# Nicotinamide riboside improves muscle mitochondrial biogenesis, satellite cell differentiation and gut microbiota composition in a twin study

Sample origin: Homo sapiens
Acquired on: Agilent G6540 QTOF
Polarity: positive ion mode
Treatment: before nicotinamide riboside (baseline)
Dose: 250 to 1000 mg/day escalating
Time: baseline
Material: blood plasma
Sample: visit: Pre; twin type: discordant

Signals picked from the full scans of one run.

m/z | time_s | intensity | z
810.410 | 30 | 1.5e3 | -
537.534 | 30 | 1.2e3 | -
181.133 | 30 | 1.1e3 | -
243.288 | 30 | 1.0e3 | -
982.489 | 30 | 7.9e2 | -
227.172 | 30 | 2.0e3 | -
882.436 | 30 | 1.6e3 | -
203.067 | 30 | 1.5e3 | -
638.336 | 30 | 1.4e3 | -
766.389 | 30 | 1.3e3 | -
205.100 | 30 | 1.1e3 | -
924.448 | 30 | 1.0e3 | -
206.190 | 31 | 2.1e3 | -
940.474 | 31 | 2.0e3 | -
342.246 | 31 | 2.0e3 | -
548.224 | 31 | 1.5e3 | -
1070.538 | 31 | 1.4e3 | -
631.301 | 31 | 1.1e3 | -
696.346 | 31 | 9.0e2 | -
818.415 | 31 | 8.2e2 | -
433.331 | 32 | 2.3e3 | -
666.336 | 32 | 1.9e3 | 1
840.420 | 32 | 1.6e3 | 1
768.401 | 32 | 1.6e3 | -
1012.496 | 32 | 1.5e3 | -
838.410 | 32 | 1.4e3 | -
381.336 | 32 | 1.1e3 | -
968.470 | 32 | 1.1e3 | 1
172.133 | 32 | 1.1e3 | -
710.359 | 32 | 1.1e3 | -
441.320 | 32 | 9.9e2 | -
1186.584 | 32 | 9.5e2 | -
898.460 | 32 | 2.2e3 | -
796.397 | 32 | 2.2e3 | 1
460.291 | 32 | 2.0e3 | -
152.071 | 32 | 1.6e3 | -
970.484 | 32 | 1.6e3 | -
559.275 | 32 | 1.4e3 | -
754.384 | 32 | 1.4e3 | -
896.447 | 32 | 1.3e3 | 1
